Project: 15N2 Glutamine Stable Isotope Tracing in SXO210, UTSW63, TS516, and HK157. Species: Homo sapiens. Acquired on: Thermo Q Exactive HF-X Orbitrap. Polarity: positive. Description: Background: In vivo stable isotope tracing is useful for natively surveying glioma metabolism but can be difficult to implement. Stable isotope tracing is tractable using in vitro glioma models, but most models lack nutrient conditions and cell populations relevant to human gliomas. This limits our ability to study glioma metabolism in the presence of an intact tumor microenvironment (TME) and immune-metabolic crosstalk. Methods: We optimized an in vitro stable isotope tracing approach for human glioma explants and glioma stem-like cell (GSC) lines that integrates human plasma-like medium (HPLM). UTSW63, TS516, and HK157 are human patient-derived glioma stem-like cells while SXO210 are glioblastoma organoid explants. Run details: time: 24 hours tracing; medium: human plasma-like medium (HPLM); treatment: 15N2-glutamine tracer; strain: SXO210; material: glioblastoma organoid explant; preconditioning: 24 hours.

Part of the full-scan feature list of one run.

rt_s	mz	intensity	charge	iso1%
66	149.023	4.6e7	-	-
66	663.452	2.2e7	1	44
66	91.054	1.4e7	-	-
66	226.179	7.5e6	1	9
66	135.080	5.6e6	1	7
66	107.085	3.3e6	-	-
66	209.153	2.8e6	-	-
66	98.984	2.2e6	-	-
66	118.065	2.1e6	-	-
66	789.297	2.1e6	-	-
66	537.533	1.6e6	-	-
66	427.303	1.1e6	1	36
66	760.263	1.1e6	-	-
66	191.142	1.0e6	-	-
66	607.388	9.4e5	-	-
66	190.049	8.5e5	-	-
67	376.258	2.2e7	1	17
67	399.249	1.5e7	1	19
67	444.330	8.4e6	1	24
67	532.383	7.3e6	1	34
67	576.408	5.4e6	1	36
67	620.435	5.0e6	1	32
67	281.137	4.6e6	-	-
67	113.059	4.4e6	-	-
67	536.163	4.1e6	1	45
67	708.487	2.4e6	1	34
67	267.171	2.1e6	-	-
67	680.478	2.1e6	1	45
67	244.190	1.9e6	-	-
67	120.089	1.7e6	-	-
67	105.070	1.7e6	-	-
67	504.351	1.6e6	1	28
67	752.515	1.4e6	1	47
67	383.278	1.3e6	1	29
67	336.325	1.3e6	-	-
67	121.064	1.3e6	-	-
67	208.169	1.1e6	-	-
67	81.070	1.0e6	-	-
67	556.440	9.5e5	-	-
67	103.054	8.9e5	-	-
68	415.211	1.4e8	1	21
68	432.237	4.3e7	1	19
68	488.357	8.1e6	1	26
68	453.166	7.0e6	1	25
68	393.284	6.4e6	1	19
68	400.304	5.0e6	1	21
68	437.192	4.0e6	1	24
68	356.278	2.7e6	1	22
68	548.377	1.7e6	1	34
68	354.335	1.6e6	1	27
68	272.257	1.1e6	-	-
68	592.403	1.1e6	1	31
68	225.243	1.0e6	-	-
68	115.075	1.0e6	-	-
68	260.148	9.9e5	-	-
68	802.274	8.8e5	-	-
69	460.325	1.5e6	1	32
69	372.273	1.3e6	-	-
69	247.166	1.3e6	-	-
69	133.064	1.2e6	-	-
69	158.153	1.2e6	-	-
70	95.085	2.5e6	-	-
70	198.185	2.1e6	-	-
70	109.101	1.8e6	-	-
70	447.200	9.6e5	-	-
70	434.779	9.5e5	2	58
70	441.206	9.5e5	-	-
70	102.091	8.7e5	-	-
72	228.195	2.2e7	1	9
72	485.357	2.6e6	1	30
72	207.158	1.9e6	-	-
72	429.189	1.5e6	-	-
72	211.168	1.2e6	-	-
72	250.177	9.3e5	-	-
73	243.182	3.8e6	2	24
73	790.621	1.7e6	1	28
73	836.615	1.3e6	1	48
73	251.184	8.6e5	-	-
73	217.161	8.4e5	-	-
74	782.567	1.5e7	1	48
74	786.599	1.3e7	1	48
74	784.583	6.0e6	1	47
74	794.603	4.9e6	1	53
74	808.583	4.1e6	1	58
74	780.588	2.5e6	-	-
74	774.540	1.9e6	1	55
74	793.591	1.1e6	-	-
74	780.552	1.1e6	1	62
74	835.602	9.9e5	-	-
74	718.572	9.6e5	-	-
74	643.377	8.8e5	1	40
75	752.557	2.1e7	1	43
75	758.568	1.5e7	1	43
75	810.598	9.8e6	1	46
75	750.541	6.7e6	-	-
75	776.556	4.5e6	1	46
75	778.573	2.8e6	1	47
75	806.567	2.4e6	1	55
75	746.567	2.0e6	-	-
75	123.080	1.9e6	-	-
